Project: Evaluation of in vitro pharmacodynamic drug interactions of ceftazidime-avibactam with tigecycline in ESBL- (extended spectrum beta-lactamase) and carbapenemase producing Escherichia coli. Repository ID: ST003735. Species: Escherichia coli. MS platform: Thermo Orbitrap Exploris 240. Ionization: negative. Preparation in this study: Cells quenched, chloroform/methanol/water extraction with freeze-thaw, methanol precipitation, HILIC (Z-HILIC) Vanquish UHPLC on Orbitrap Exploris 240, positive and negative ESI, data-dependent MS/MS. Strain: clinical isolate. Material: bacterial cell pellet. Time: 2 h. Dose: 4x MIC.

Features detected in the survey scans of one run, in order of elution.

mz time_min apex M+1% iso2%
534.282 1.62 7.2e4 - -
134.895 1.63 6.5e5 - -
87.045 1.63 4.9e5 - -
124.052 1.63 4.2e5 - -
105.046 1.63 1.7e5 - -
150.067 1.63 1.4e5 - -
422.232 1.63 1.2e5 - -
144.057 1.63 1.2e5 - -
135.895 1.63 8.5e4 - -
104.026 1.63 8.2e4 - -
90.010 1.63 7.3e4 - -
196.071 1.63 7.0e4 - -
315.182 1.63 7.0e4 - -
249.136 1.64 2.3e6 12 -
157.052 1.64 3.1e5 - -
159.068 1.64 2.7e5 - -
129.020 1.64 2.1e5 - -
412.319 1.64 1.9e5 22 -
212.094 1.64 1.4e5 - -
183.068 1.64 1.4e5 - -
196.972 1.64 7.8e4 - -
109.041 1.66 9.4e5 - -
132.057 1.66 5.5e5 - -
107.036 1.66 4.8e5 - -
145.052 1.66 4.0e5 - -
120.057 1.66 2.8e5 - -
121.052 1.66 2.7e5 - -
107.045 1.66 2.7e5 - -
148.052 1.66 2.2e5 - -
136.052 1.66 2.0e5 - -
131.036 1.66 1.8e5 - -
134.036 1.66 1.7e5 - -
147.068 1.66 1.7e5 - -
134.073 1.66 1.4e5 - -
108.057 1.66 1.3e5 - -
146.073 1.66 1.3e5 - -
374.246 1.66 1.1e5 - -
156.057 1.66 9.8e4 - -
116.026 1.66 8.0e4 - -
174.079 1.66 7.9e4 - -
352.297 1.66 7.9e4 - -
139.051 1.66 7.1e4 - -
166.059 1.67 2.4e6 4 -
163.040 1.67 1.1e6 - -
93.035 1.67 6.1e5 - -
91.055 1.67 2.5e5 - -
110.036 1.67 1.5e5 - -
371.118 1.67 1.4e5 - -
107.025 1.67 9.4e4 - -
66.010 1.67 6.9e4 - -
171.068 1.68 5.5e5 - -
186.079 1.68 3.8e5 - -
198.079 1.68 2.6e5 - -
213.090 1.68 2.3e5 - -
225.090 1.68 2.1e5 - -
136.892 1.68 1.9e5 - -
185.084 1.68 1.7e5 - -
175.063 1.68 1.6e5 - -
210.079 1.68 1.6e5 - -
189.078 1.68 1.5e5 - -
247.059 1.68 1.3e5 - -
202.074 1.68 1.2e5 - -
237.090 1.68 1.1e5 - -
161.084 1.68 1.1e5 - -
190.074 1.68 1.0e5 - -
216.089 1.68 1.0e5 - -
169.052 1.68 9.7e4 - -
188.094 1.68 9.3e4 - -
214.074 1.68 8.7e4 - -
228.089 1.68 8.1e4 - -
252.101 1.68 8.0e4 - -
203.094 1.68 7.8e4 - -
358.297 1.68 7.5e4 - -
211.074 1.68 7.3e4 - -
224.094 1.68 7.2e4 - -
384.313 1.68 6.9e4 - -
173.084 1.69 1.9e5 - -
81.046 1.69 1.4e5 - -
177.078 1.69 1.3e5 - -
205.073 1.69 1.3e5 - -
239.105 1.69 1.2e5 - -
162.068 1.69 1.0e5 - -
187.063 1.69 9.1e4 - -
204.935 1.69 9.0e4 - -
61.018 1.70 2.3e6 - -
133.992 1.70 3.6e5 - -
112.017 1.71 2.5e5 - -
149.061 1.71 2.3e5 - -
245.029 1.71 1.0e5 - -
153.023 1.71 8.6e4 - -
193.023 1.71 8.3e4 - -
133.052 1.72 1.2e5 - -
396.217 1.72 8.7e4 - -
192.053 1.72 7.8e4 - -
186.114 1.74 2.8e5 10 -
285.146 1.74 1.2e5 - -
235.122 1.74 1.1e5 - -
180.034 1.75 4.1e5 - -
415.307 1.75 1.1e5 - -
461.255 1.75 1.0e5 31 -
136.863 1.76 1.1e5 - -
167.108 1.77 1.4e5 - -
163.077 1.77 1.2e5 - -
211.098 1.78 3.2e5 12 -
145.087 1.79 1.9e5 - -
155.874 1.79 9.6e4 - -
171.832 1.80 2.3e5 - -
181.018 1.81 1.2e5 - -
61.018 1.82 2.2e6 - -
233.105 1.82 2.2e5 - -
338.198 1.82 8.9e4 - -
83.025 1.83 1.4e6 - -
179.038 1.83 1.5e5 - -
334.163 1.84 1.1e5 - -
61.018 1.85 2.3e6 - -
61.988 1.85 2.1e6 - -
271.167 1.85 4.1e5 17 -
157.124 1.86 9.0e5 - -
171.012 1.86 2.1e5 - -
267.092 1.86 1.2e5 - -
187.098 1.87 2.9e5 11 -
214.145 1.90 2.1e5 16 -
228.205 1.90 1.1e5 - -
83.025 1.91 2.2e6 - -
109.041 1.91 9.7e5 - -
91.030 1.91 6.5e5 - -
107.036 1.91 6.1e5 - -
124.052 1.91 5.7e5 - -
107.045 1.91 5.7e5 - -
145.052 1.91 5.6e5 - -
132.057 1.91 4.9e5 - -
130.041 1.91 3.8e5 - -
133.052 1.91 3.6e5 - -
92.026 1.91 3.3e5 - -
157.052 1.91 3.2e5 - -
118.041 1.91 3.1e5 - -
120.057 1.91 2.9e5 - -
171.068 1.91 2.8e5 - -
131.037 1.91 2.7e5 - -
65.999 1.91 2.7e5 - -
159.068 1.91 2.5e5 - -
163.063 1.91 2.4e5 - -
186.079 1.91 2.2e5 - -
148.052 1.91 2.1e5 - -
110.036 1.91 2.0e5 - -
123.057 1.91 2.0e5 - -
105.046 1.91 2.0e5 - -
136.052 1.91 1.9e5 - -
147.068 1.91 1.8e5 - -
121.052 1.91 1.7e5 - -
122.036 1.91 1.6e5 - -
95.025 1.91 1.6e5 - -
138.067 1.91 1.6e5 - -
150.068 1.91 1.5e5 - -
134.073 1.91 1.4e5 - -
96.057 1.91 1.4e5 - -
205.073 1.91 1.4e5 - -
107.025 1.91 1.3e5 - -
173.084 1.91 1.3e5 - -
66.010 1.91 1.3e5 - -
144.057 1.91 1.2e5 - -
107.038 1.91 1.2e5 - -
104.026 1.91 1.0e5 - -
81.046 1.91 1.0e5 - -
161.083 1.91 1.0e5 - -
116.026 1.91 9.5e4 - -
149.047 1.91 9.4e4 - -
90.010 1.91 8.3e4 - -
65.015 1.92 1.8e6 - -
164.036 1.94 8.1e4 - -
253.218 1.95 1.6e6 17 -
342.240 1.95 7.8e5 19 -
378.217 1.95 3.4e5 17 32
405.236 1.95 3.0e5 18 -
61.988 1.96 2.3e6 - -
171.832 1.96 2.5e5 - -
171.068 1.99 3.1e5 - -
147.012 1.99 3.0e5 - -
99.009 1.99 2.6e5 - -
157.052 1.99 1.9e5 - -
186.079 1.99 1.5e5 - -
225.090 1.99 1.5e5 - -
159.068 1.99 1.4e5 - -
198.079 1.99 1.2e5 - -
213.090 1.99 1.2e5 - -
183.068 1.99 1.2e5 - -
184.063 1.99 8.6e4 - -
175.063 1.99 8.4e4 - -
134.073 2.00 7.9e4 - -
136.863 2.01 2.2e5 - -
267.233 2.02 6.5e5 19 -
138.068 2.02 9.3e4 - -
160.936 2.02 8.0e4 - -
83.025 2.03 1.4e6 - -
65.015 2.03 1.4e6 - -
145.052 2.03 3.0e5 - -
107.036 2.03 2.7e5 - -
133.052 2.03 1.8e5 - -
90.010 2.03 1.1e5 - -
105.046 2.03 1.0e5 - -
61.018 2.04 2.1e6 - -
173.829 2.04 9.7e4 - -
132.868 2.05 8.4e5 - -
277.156 2.05 1.1e5 - -
289.123 2.05 7.7e4 - -
136.863 2.06 1.9e5 - -
134.865 2.07 4.0e5 - -
208.935 2.07 1.8e5 - -
141.017 2.08 1.2e6 - -
167.837 2.08 7.6e5 - -
131.072 2.08 5.4e5 - -
169.834 2.09 6.6e5 - -
163.908 2.10 8.2e4 - -
143.072 2.11 2.9e5 7 -
131.072 2.12 5.7e5 - -
107.036 2.12 2.6e5 - -
130.041 2.12 1.4e5 - -
281.249 2.13 1.2e6 - -
248.080 2.13 9.6e4 - -
390.181 2.14 3.6e5 21 36
65.015 2.16 8.7e5 - -
417.200 2.16 6.0e5 14 -
354.204 2.16 3.8e5 19 -
145.052 2.16 2.7e5 - -
132.057 2.16 2.2e5 - -
118.041 2.16 1.5e5 - -
131.037 2.16 1.1e5 - -
147.068 2.16 1.1e5 - -
466.187 2.16 9.8e4 - -
124.992 2.17 7.8e5 2 5
131.072 2.17 6.2e5 - -
480.203 2.17 8.8e4 - -
61.018 2.18 2.3e6 - -
136.863 2.20 1.9e5 - -
167.837 2.21 7.5e5 - -
65.015 2.22 6.7e5 - -
165.023 2.22 3.0e5 - -
171.832 2.22 2.8e5 - -
210.932 2.22 8.6e4 - -
83.025 2.23 1.0e6 - -
145.052 2.23 1.9e5 - -
121.030 2.23 1.8e5 - -
263.140 2.23 1.1e5 26 -
141.017 2.24 1.2e6 - -
126.953 2.24 2.0e5 - -
134.047 2.25 1.4e6 - -
115.040 2.25 5.4e5 5 -
189.113 2.27 7.1e4 - -
165.056 2.28 1.0e6 - -
65.015 2.28 6.6e5 - -
134.895 2.28 3.8e5 - -
171.068 2.30 3.8e5 - -
186.079 2.30 2.7e5 - -
225.090 2.30 2.2e5 - -
157.052 2.30 2.2e5 - -
198.079 2.30 2.1e5 - -
213.090 2.30 1.8e5 - -
159.068 2.30 1.7e5 - -
163.063 2.30 1.7e5 - -
172.063 2.30 1.4e5 - -
194.974 2.30 1.3e5 - -
212.094 2.30 1.3e5 - -
173.084 2.30 1.2e5 - -
210.079 2.30 1.2e5 - -
183.068 2.30 1.2e5 - -
200.094 2.30 1.1e5 - -
189.078 2.30 1.1e5 - -
187.063 2.30 1.0e5 - -
184.063 2.30 1.0e5 - -
175.063 2.30 9.6e4 - -
204.935 2.30 9.6e4 - -
170.024 2.30 7.8e4 - -
237.090 2.30 7.5e4 - -
166.059 2.31 1.2e5 - -
231.946 2.32 2.7e5 - -
233.944 2.32 1.4e5 - -
197.043 2.33 2.0e5 - -
334.178 2.34 6.9e4 - -
61.018 2.35 2.1e6 - -
243.172 2.35 6.6e5 - -
233.105 2.35 9.7e4 - -
131.072 2.36 1.5e6 7 -
141.017 2.36 1.2e6 - -
132.868 2.36 7.5e5 - -
61.018 2.38 2.2e6 - -
157.124 2.38 4.9e5 - -
132.057 2.38 2.5e5 - -
107.036 2.38 2.4e5 - -
145.052 2.38 2.4e5 - -
147.068 2.38 1.1e5 - -
148.052 2.38 1.0e5 - -
244.175 2.38 8.7e4 - -
372.161 2.39 2.0e5 24 -
408.137 2.39 1.5e5 19 40
65.015 2.40 1.1e6 - -
435.156 2.40 1.7e5 25 -
398.169 2.40 1.4e5 19 -
131.037 2.40 1.2e5 - -
90.010 2.40 1.1e5 - -
122.036 2.40 7.6e4 - -
66.010 2.40 7.1e4 - -
329.086 2.43 1.1e6 11 -
266.090 2.43 1.1e6 9 -
312.095 2.43 6.5e5 12 -
134.895 2.43 3.4e5 - -
309.171 2.43 2.3e5 - -
65.015 2.44 5.6e5 - -
84.951 2.45 9.6e4 - -
82.954 2.46 4.3e5 - -
132.868 2.47 7.8e5 - -
437.169 2.52 1.2e5 - -
410.150 2.52 1.2e5 - -
83.025 2.53 1.7e6 - -
65.015 2.53 1.2e6 - -
109.041 2.53 7.1e5 - -
107.036 2.53 5.6e5 - -
91.030 2.53 5.0e5 - -
145.052 2.53 4.5e5 - -
107.045 2.53 4.2e5 - -
124.052 2.53 4.0e5 - -
132.057 2.53 3.2e5 - -
130.041 2.53 3.0e5 - -
92.026 2.53 2.5e5 - -
118.041 2.53 2.3e5 - -
120.057 2.53 2.2e5 - -
133.052 2.53 2.2e5 - -
65.999 2.53 2.2e5 - -
131.037 2.53 2.0e5 - -
374.173 2.53 1.9e5 17 -
148.052 2.53 1.7e5 - -
123.057 2.53 1.6e5 - -
147.068 2.53 1.5e5 - -
105.046 2.53 1.5e5 - -
136.052 2.53 1.4e5 - -
110.036 2.53 1.4e5 - -
121.052 2.53 1.4e5 - -
122.036 2.53 1.3e5 - -
90.010 2.53 1.1e5 - -
150.067 2.53 1.1e5 - -
138.068 2.53 1.1e5 - -
67.030 2.53 1.0e5 - -
96.057 2.53 9.6e4 - -
104.026 2.53 9.5e4 - -
107.025 2.53 9.0e4 - -
144.057 2.53 8.6e4 - -
116.026 2.53 8.5e4 - -
171.068 2.54 3.9e5 - -
186.079 2.54 2.6e5 - -
157.052 2.54 2.3e5 - -
159.068 2.54 1.9e5 - -
172.063 2.54 1.5e5 - -
163.063 2.54 1.5e5 - -
213.090 2.54 1.4e5 - -
225.090 2.54 1.3e5 - -
175.063 2.54 1.1e5 - -
189.078 2.54 1.1e5 - -
184.063 2.54 1.0e5 - -
162.068 2.54 9.5e4 - -
205.073 2.54 9.2e4 - -
237.090 2.54 7.7e4 - -
133.992 2.55 1.1e6 3 -
198.079 2.55 1.8e5 - -
173.083 2.55 1.2e5 - -
203.940 2.55 1.2e5 - -
200.094 2.55 1.1e5 - -
210.079 2.55 1.0e5 - -
183.068 2.55 1.0e5 - -
194.974 2.55 9.7e4 - -
212.094 2.55 9.5e4 - -
190.074 2.55 7.7e4 - -
177.079 2.55 7.7e4 - -
202.074 2.55 7.2e4 - -
136.863 2.57 2.1e5 - -
180.924 2.57 1.0e5 - -
194.856 2.57 7.8e4 - -
329.153 2.58 9.8e4 - -
168.837 2.59 7.9e4 - -
264.030 2.60 2.5e5 - -
107.036 2.61 2.5e5 - -
132.057 2.61 2.4e5 - -
145.052 2.61 2.3e5 - -
186.079 2.61 1.7e5 - -
157.052 2.61 1.7e5 - -
159.068 2.61 1.4e5 - -
131.037 2.61 1.1e5 - -
173.084 2.61 7.3e4 - -
141.017 2.62 1.2e6 - -
179.038 2.62 1.3e5 - -
61.018 2.63 2.1e6 - -
132.868 2.63 7.0e5 - -
170.834 2.63 1.3e5 - -
286.912 2.63 7.6e4 - -
94.995 2.64 1.4e5 - -
232.925 2.64 1.2e5 - -
263.140 2.66 1.1e5 19 -
136.863 2.67 1.5e5 - -
185.082 2.67 1.3e5 - -
107.036 2.68 2.7e5 - -
145.052 2.68 2.0e5 - -
107.045 2.68 1.8e5 - -
